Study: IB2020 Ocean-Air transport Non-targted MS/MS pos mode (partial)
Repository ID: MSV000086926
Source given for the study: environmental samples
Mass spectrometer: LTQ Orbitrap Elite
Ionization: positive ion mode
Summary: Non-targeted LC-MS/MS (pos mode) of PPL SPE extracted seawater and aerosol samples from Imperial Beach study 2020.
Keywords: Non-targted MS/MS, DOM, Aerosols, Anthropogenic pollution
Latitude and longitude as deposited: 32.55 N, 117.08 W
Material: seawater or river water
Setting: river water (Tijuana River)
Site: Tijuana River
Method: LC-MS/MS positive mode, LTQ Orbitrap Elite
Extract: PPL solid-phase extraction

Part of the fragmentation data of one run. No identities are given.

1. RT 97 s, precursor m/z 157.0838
<mass_to_charge>97.0275 125.0229 129.0693 130.0634 133.0487 142.0771 157.0833</mass_to_charge>
<y>1 1 2 1 1 3 100</y>

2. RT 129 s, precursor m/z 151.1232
<mass_to_charge>84.0555 103.0538 109.0648 109.1008 120.0886 123.0434 123.0799 127.0539 133.0644 145.0644 151.1223</mass_to_charge>
<y>1 1 1 1 1 1 1 1 1 2 100</y>

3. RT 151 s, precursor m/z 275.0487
<mass_to_charge>275.0482 275.1028 275.1445</mass_to_charge>
<y>100 4 15</y>

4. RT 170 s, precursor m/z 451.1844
<mass_to_charge>62.0763 84.0802 89.0595 101.0590 116.0701 133.0856 138.0551 144.0649 145.0304 152.9990 164.2130 170.0927 199.1054 212.1001 249.0990 251.9481 317.1123 321.6779 364.7418 393.1966 433.1608 449.4123</mass_to_charge>
<y>38 36 51 58 55 33 35 50 37 51 34 53 53 35 75 34 36 54 46 50 100 34</y>

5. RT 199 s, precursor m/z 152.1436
<mass_to_charge>135.1163 152.1428</mass_to_charge>
<y>32 100</y>

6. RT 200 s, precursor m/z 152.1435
<mass_to_charge>135.1163 152.1428</mass_to_charge>
<y>30 100</y>

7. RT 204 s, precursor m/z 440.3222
<mass_to_charge>101.0596 115.0748 117.0539 119.1060 125.0234 139.0940 140.1063 158.1166 171.2204 194.9849 198.0733 242.9707 278.1912 288.3590 295.1346 336.0526 364.2306</mass_to_charge>
<y>100 69 61 41 38 36 45 58 49 39 41 44 42 44 41 36 72</y>

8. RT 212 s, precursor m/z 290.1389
<mass_to_charge>168.1012 290.1388</mass_to_charge>
<y>50 100</y>

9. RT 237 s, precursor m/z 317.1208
<mass_to_charge>317.1215 317.1534</mass_to_charge>
<y>100 20</y>

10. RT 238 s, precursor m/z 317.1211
<mass_to_charge>317.1199 317.1546</mass_to_charge>
<y>100 51</y>

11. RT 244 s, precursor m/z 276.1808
<mass_to_charge>275.0739 275.9992 276.0736 276.0981 276.1566 276.1939</mass_to_charge>
<y>41 93 38 100 33 23</y>

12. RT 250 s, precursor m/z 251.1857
<mass_to_charge>59.0488 86.0962 117.0907</mass_to_charge>
<y>100 13 55</y>

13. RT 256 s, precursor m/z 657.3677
<mass_to_charge>657.3647</mass_to_charge>
<y>100</y>

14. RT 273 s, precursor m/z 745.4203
<mass_to_charge>744.3306 745.4158</mass_to_charge>
<y>2 100</y>

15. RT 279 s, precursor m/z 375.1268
<mass_to_charge>375.1240 375.1627</mass_to_charge>
<y>100 74</y>

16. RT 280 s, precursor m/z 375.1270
<mass_to_charge>375.1287 375.1628 375.1940</mass_to_charge>
<y>66 100 3</y>

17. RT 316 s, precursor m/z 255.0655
<mass_to_charge>254.0752 254.1000 254.1566 254.2114 255.0260 255.0642 255.1148 255.2133</mass_to_charge>
<y>1 2 1 2 22 100 16 2</y>

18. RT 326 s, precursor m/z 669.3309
<mass_to_charge>669.3278</mass_to_charge>
<y>100</y>

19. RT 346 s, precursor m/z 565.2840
<mass_to_charge>565.2089 565.2806</mass_to_charge>
<y>11 100</y>

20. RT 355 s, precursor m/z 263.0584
<mass_to_charge>210.0776 227.0822 245.0469 263.0592</mass_to_charge>
<y>1 1 31 100</y>

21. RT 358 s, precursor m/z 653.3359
<mass_to_charge>233.0894 653.3351</mass_to_charge>
<y>1 100</y>

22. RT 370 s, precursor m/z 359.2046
<mass_to_charge>99.0436 359.2022</mass_to_charge>
<y>1 100</y>

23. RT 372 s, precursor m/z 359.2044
<mass_to_charge>99.0435 359.2012</mass_to_charge>
<y>1 100</y>

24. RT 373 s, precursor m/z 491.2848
<mass_to_charge>490.2748 491.2296 491.2784</mass_to_charge>
<y>2 74 100</y>

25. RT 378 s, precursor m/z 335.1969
<mass_to_charge>150.0909 178.0861 182.1176 261.1239 275.1751 303.1739 307.0599 335.2000</mass_to_charge>
<y>3 5 12 5 6 8 4 100</y>

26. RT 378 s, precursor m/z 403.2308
<mass_to_charge>403.1853 403.2343</mass_to_charge>
<y>69 100</y>

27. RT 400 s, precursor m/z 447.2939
<mass_to_charge>446.2816 446.3266 447.2927</mass_to_charge>
<y>17 1 100</y>

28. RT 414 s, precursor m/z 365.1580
<mass_to_charge>364.2488 364.2853 365.1572 365.2464</mass_to_charge>
<y>12 3 100 10</y>

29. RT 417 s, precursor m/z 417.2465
<mass_to_charge>207.1013 417.2523</mass_to_charge>
<y>1 100</y>

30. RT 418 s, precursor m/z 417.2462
<mass_to_charge>417.1979 417.2532</mass_to_charge>
<y>81 100</y>

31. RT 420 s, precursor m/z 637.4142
<mass_to_charge>514.2897 637.4108</mass_to_charge>
<y>1 100</y>

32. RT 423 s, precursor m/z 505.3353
<mass_to_charge>505.2646 505.3340</mass_to_charge>
<y>10 100</y>

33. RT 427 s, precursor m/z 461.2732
<mass_to_charge>461.2265 461.2785</mass_to_charge>
<y>38 100</y>

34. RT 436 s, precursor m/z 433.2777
<mass_to_charge>432.2640 433.2762</mass_to_charge>
<y>11 100</y>

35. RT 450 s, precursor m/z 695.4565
<mass_to_charge>695.4535</mass_to_charge>
<y>100</y>

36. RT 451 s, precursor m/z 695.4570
<mass_to_charge>695.4531</mass_to_charge>
<y>100</y>

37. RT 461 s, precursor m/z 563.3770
<mass_to_charge>563.3021 563.3754</mass_to_charge>
<y>18 100</y>

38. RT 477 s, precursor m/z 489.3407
<mass_to_charge>488.2932 489.2274 489.2993</mass_to_charge>
<y>2 38 100</y>

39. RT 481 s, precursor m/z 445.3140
<mass_to_charge>431.9943</mass_to_charge>
<y>100</y>

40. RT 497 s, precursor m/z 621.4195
<mass_to_charge>621.4175</mass_to_charge>
<y>100</y>

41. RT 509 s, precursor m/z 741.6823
<mass_to_charge>214.2523 215.2557 216.2595</mass_to_charge>
<y>100 48 10</y>

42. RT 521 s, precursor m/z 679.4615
<mass_to_charge>679.4593 679.5582 679.6023</mass_to_charge>
<y>100 3 3</y>

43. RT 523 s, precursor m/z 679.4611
<mass_to_charge>679.4605</mass_to_charge>
<y>100</y>

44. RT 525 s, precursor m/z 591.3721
<mass_to_charge>591.3718</mass_to_charge>
<y>100</y>

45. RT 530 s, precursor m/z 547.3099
<mass_to_charge>547.3077</mass_to_charge>
<y>100</y>

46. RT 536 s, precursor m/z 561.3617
<mass_to_charge>561.3595</mass_to_charge>
<y>100</y>

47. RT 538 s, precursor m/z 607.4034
<mass_to_charge>607.4009</mass_to_charge>
<y>100</y>

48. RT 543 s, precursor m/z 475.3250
<mass_to_charge>474.2738 474.3397 475.3227</mass_to_charge>
<y>41 2 100</y>

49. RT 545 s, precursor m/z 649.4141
<mass_to_charge>649.4117</mass_to_charge>
<y>100</y>

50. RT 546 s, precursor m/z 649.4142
<mass_to_charge>649.4117</mass_to_charge>
<y>100</y>

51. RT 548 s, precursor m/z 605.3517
<mass_to_charge>605.3486</mass_to_charge>
<y>100</y>

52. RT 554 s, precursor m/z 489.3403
<mass_to_charge>54.3708</mass_to_charge>
<y>100</y>

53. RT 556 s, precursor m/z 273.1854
<mass_to_charge>241.1585 255.1743 273.1848</mass_to_charge>
<y>9 1 100</y>

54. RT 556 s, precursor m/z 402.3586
<mass_to_charge>401.1080 402.0354 402.1115 402.2469 402.2923</mass_to_charge>
<y>6 13 18 49 100</y>

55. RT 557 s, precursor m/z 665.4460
<mass_to_charge>665.4428</mass_to_charge>
<y>100</y>

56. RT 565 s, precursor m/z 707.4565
<mass_to_charge>707.4537 707.6078</mass_to_charge>
<y>100 3</y>

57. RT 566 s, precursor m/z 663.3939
<mass_to_charge>663.3904</mass_to_charge>
<y>100</y>

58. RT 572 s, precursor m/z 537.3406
<mass_to_charge>326.3047 537.3383</mass_to_charge>
<y>1 100</y>

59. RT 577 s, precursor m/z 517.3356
<mass_to_charge>445.3126 517.3300</mass_to_charge>
<y>2 100</y>

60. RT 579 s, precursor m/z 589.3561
<mass_to_charge>589.3536</mass_to_charge>
<y>100</y>
